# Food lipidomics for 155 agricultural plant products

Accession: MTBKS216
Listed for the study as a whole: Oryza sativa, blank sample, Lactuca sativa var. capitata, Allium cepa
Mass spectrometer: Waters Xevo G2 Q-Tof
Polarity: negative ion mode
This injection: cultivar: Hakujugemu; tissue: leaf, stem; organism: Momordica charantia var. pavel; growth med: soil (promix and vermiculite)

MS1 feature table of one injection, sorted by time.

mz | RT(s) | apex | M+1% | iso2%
983.738 | 392 | 2.1e2 | - | -
871.634 | 392 | 2.1e2 | - | -
937.549 | 392 | 3.7e2 | - | -
137.035 | 392 | 2.7e2 | - | -
195.809 | 393 | 6.4e2 | - | -
881.668 | 393 | 3.4e2 | - | -
896.645 | 393 | 2.8e2 | - | -
985.767 | 393 | 2.5e2 | - | -
187.940 | 393 | 2.5e2 | - | -
1116.768 | 393 | 2.3e2 | - | -
160.841 | 393 | 2.1e2 | - | -
1419.900 | 393 | 2.4e2 | - | -
754.434 | 393 | 2.2e2 | - | -
1132.715 | 393 | 3.7e2 | - | -
134.036 | 393 | 3.4e2 | - | -
828.591 | 393 | 2.1e2 | - | -
670.453 | 394 | 6.2e2 | - | -
1418.927 | 394 | 3.7e2 | - | -
1034.789 | 394 | 3.6e2 | - | -
1446.936 | 394 | 2.2e2 | - | -
765.606 | 394 | 3.7e2 | - | -
937.531 | 394 | 5.2e2 | - | -
150.067 | 394 | 3.4e2 | - | -
884.675 | 394 | 2.0e2 | - | -
226.895 | 394 | 2.0e2 | - | -
255.818 | 395 | 4.2e2 | - | -
546.494 | 395 | 3.1e2 | - | -
615.530 | 395 | 2.4e2 | - | -
1131.703 | 395 | 3.0e2 | - | -
1445.929 | 395 | 5.3e2 | - | -
542.535 | 395 | 5.2e2 | - | -
1442.882 | 395 | 5.1e2 | - | -
546.501 | 395 | 4.0e2 | - | -
1117.747 | 395 | 2.3e2 | - | -
101.931 | 395 | 2.1e2 | - | -
1094.774 | 395 | 6.3e2 | 56 | 24
199.802 | 395 | 4.1e2 | - | -
747.490 | 396 | 2.7e2 | - | -
106.042 | 396 | 2.5e2 | - | -
732.650 | 396 | 4.7e2 | - | -
1129.750 | 396 | 3.9e2 | - | -
148.046 | 396 | 2.7e2 | - | -
219.847 | 396 | 5.6e2 | - | -
840.586 | 396 | 4.7e2 | - | -
1057.776 | 396 | 3.7e2 | - | -
589.521 | 396 | 2.6e2 | - | -
1067.754 | 396 | 2.6e2 | - | -
733.441 | 396 | 2.3e2 | - | -
255.826 | 396 | 2.1e2 | - | -
1058.782 | 397 | 4.6e2 | - | -
938.541 | 397 | 3.9e2 | - | -
800.553 | 397 | 3.3e2 | - | -
542.526 | 397 | 6.0e2 | 56 | -
787.674 | 397 | 4.8e2 | - | -
613.514 | 397 | 3.7e2 | - | -
485.289 | 397 | 2.5e2 | - | -
1445.937 | 397 | 7.1e2 | - | -
855.655 | 397 | 6.1e2 | - | -
760.665 | 397 | 3.7e2 | - | -
1465.896 | 397 | 2.4e2 | 71 | -
1440.904 | 397 | 2.3e2 | - | -
695.465 | 397 | 6.8e2 | - | -
770.686 | 397 | 4.7e2 | - | -
771.687 | 397 | 3.8e2 | - | -
730.647 | 397 | 3.7e2 | - | -
1129.717 | 397 | 3.3e2 | - | -
912.700 | 397 | 2.8e2 | - | -
124.055 | 397 | 2.4e2 | - | -
1465.940 | 397 | 2.0e2 | - | -
199.806 | 398 | 4.0e2 | - | -
897.628 | 398 | 3.1e2 | - | -
101.934 | 398 | 2.6e2 | - | -
693.443 | 398 | 7.0e2 | - | -
694.458 | 398 | 4.0e2 | - | -
1058.792 | 398 | 2.2e2 | - | -
742.663 | 398 | 5.6e2 | - | -
136.051 | 398 | 2.5e2 | - | -
122.038 | 398 | 2.5e2 | - | -
730.657 | 398 | 5.0e2 | - | -
938.526 | 398 | 3.7e2 | - | -
721.465 | 398 | 2.0e2 | - | -
952.511 | 399 | 2.8e2 | - | -
146.881 | 399 | 2.4e2 | - | -
982.757 | 399 | 5.3e2 | - | -
981.766 | 399 | 5.0e2 | - | -
1419.921 | 399 | 4.8e2 | 23 | -
888.695 | 399 | 3.9e2 | - | -
588.517 | 399 | 3.6e2 | - | -
320.717 | 399 | 3.4e2 | - | -
187.936 | 399 | 2.4e2 | - | -
670.454 | 399 | 6.5e2 | - | -
840.568 | 399 | 4.6e2 | - | -
1440.884 | 399 | 3.4e2 | - | -
774.648 | 399 | 5.3e2 | - | -
987.760 | 399 | 3.7e2 | - | -
869.616 | 399 | 3.7e2 | - | -
219.843 | 399 | 3.5e2 | - | -
887.708 | 400 | 5.0e2 | - | -
840.587 | 400 | 4.0e2 | - | -
834.642 | 400 | 2.6e2 | - | -
694.441 | 400 | 3.1e2 | - | -
180.841 | 400 | 7.3e2 | - | -
299.204 | 400 | 5.4e2 | - | -
734.464 | 400 | 4.7e2 | - | -
774.663 | 401 | 6.9e2 | - | -
898.666 | 401 | 4.4e2 | - | -
866.660 | 401 | 3.3e2 | 58 | -
542.532 | 401 | 6.9e2 | - | -
736.685 | 401 | 6.0e2 | - | -
753.690 | 401 | 3.6e2 | - | -
775.678 | 401 | 3.3e2 | - | -
697.480 | 401 | 2.2e2 | - | -
1417.909 | 401 | 6.3e2 | - | -
672.467 | 401 | 4.0e2 | - | -
835.651 | 401 | 2.4e2 | - | -
775.658 | 401 | 3.4e2 | - | -
989.763 | 401 | 2.2e2 | - | -
767.404 | 401 | 2.0e2 | - | -
1007.773 | 402 | 5.1e2 | - | -
897.666 | 402 | 6.6e2 | - | -
951.513 | 402 | 3.0e2 | - | -
744.629 | 402 | 2.8e2 | - | -
937.538 | 402 | 5.5e2 | - | -
219.840 | 402 | 3.6e2 | - | -
870.605 | 402 | 2.9e2 | - | -
1446.944 | 402 | 2.7e2 | - | -
672.479 | 402 | 3.2e2 | - | -
883.627 | 402 | 2.5e2 | - | -
692.444 | 403 | 4.0e2 | - | -
866.644 | 403 | 3.6e2 | - | -
800.559 | 403 | 2.6e2 | - | -
1442.932 | 403 | 4.7e2 | - | -
144.881 | 403 | 4.4e2 | - | -
694.446 | 403 | 3.7e2 | - | -
753.696 | 403 | 3.7e2 | - | -
121.040 | 403 | 2.5e2 | - | -
142.881 | 403 | 2.3e2 | - | -
869.602 | 403 | 3.9e2 | - | -
696.464 | 403 | 3.8e2 | - | -
134.894 | 403 | 3.0e2 | - | -
134.034 | 403 | 4.0e2 | - | -
736.687 | 403 | 3.2e2 | - | -
150.067 | 403 | 2.4e2 | - | -
691.437 | 404 | 7.6e2 | - | -
322.712 | 404 | 5.3e2 | - | -
881.679 | 404 | 4.3e2 | - | -
299.203 | 404 | 3.9e2 | - | -
732.443 | 404 | 2.9e2 | - | -
219.846 | 404 | 2.6e2 | - | -
542.531 | 404 | 4.4e2 | - | -
199.804 | 404 | 3.5e2 | - | -
882.700 | 404 | 4.5e2 | - | -
1446.920 | 404 | 2.7e2 | - | -
1466.933 | 404 | 2.0e2 | - | -
672.464 | 405 | 3.9e2 | - | -
159.975 | 405 | 3.0e2 | - | -
840.571 | 405 | 2.8e2 | - | -
1007.781 | 405 | 2.6e2 | - | -
187.941 | 405 | 2.0e2 | - | -
1441.887 | 405 | 4.3e2 | - | -
783.676 | 405 | 3.7e2 | - | -
1439.891 | 405 | 3.0e2 | - | -
179.857 | 405 | 2.4e2 | - | -
952.517 | 405 | 3.0e2 | - | -
822.541 | 405 | 2.5e2 | - | -
221.846 | 405 | 2.4e2 | - | -
106.042 | 406 | 3.6e2 | - | -
1085.793 | 406 | 2.9e2 | - | -
1419.928 | 406 | 4.4e2 | 56 | -
697.481 | 406 | 3.1e2 | - | -
124.052 | 406 | 2.8e2 | - | -
848.607 | 406 | 2.2e2 | - | -
801.541 | 406 | 2.1e2 | - | -
670.460 | 407 | 5.0e2 | - | -
869.678 | 407 | 6.9e2 | - | -
880.693 | 407 | 5.0e2 | - | -
673.462 | 407 | 2.6e2 | - | -
732.442 | 407 | 3.7e2 | 24 | -
802.572 | 407 | 2.2e2 | - | -
1085.773 | 407 | 4.4e2 | - | -
1446.968 | 407 | 3.1e2 | - | -
107.026 | 407 | 2.1e2 | - | -
869.689 | 408 | 6.7e2 | 21 | -
868.688 | 408 | 5.4e2 | - | -
869.624 | 408 | 5.2e2 | - | -
320.719 | 408 | 3.8e2 | - | -
696.460 | 408 | 3.1e2 | - | -
121.039 | 408 | 2.5e2 | - | -
1421.924 | 408 | 2.2e2 | - | -
180.837 | 408 | 7.4e2 | - | -
219.847 | 408 | 3.5e2 | - | -
930.711 | 408 | 2.7e2 | - | -
905.680 | 409 | 3.5e2 | - | -
697.485 | 409 | 3.2e2 | - | -
102.931 | 409 | 2.1e2 | - | -
138.018 | 409 | 2.0e2 | - | -
903.686 | 409 | 5.0e2 | - | -
130.040 | 409 | 2.7e2 | - | -
1442.906 | 409 | 2.9e2 | - | -
101.932 | 409 | 2.2e2 | - | -
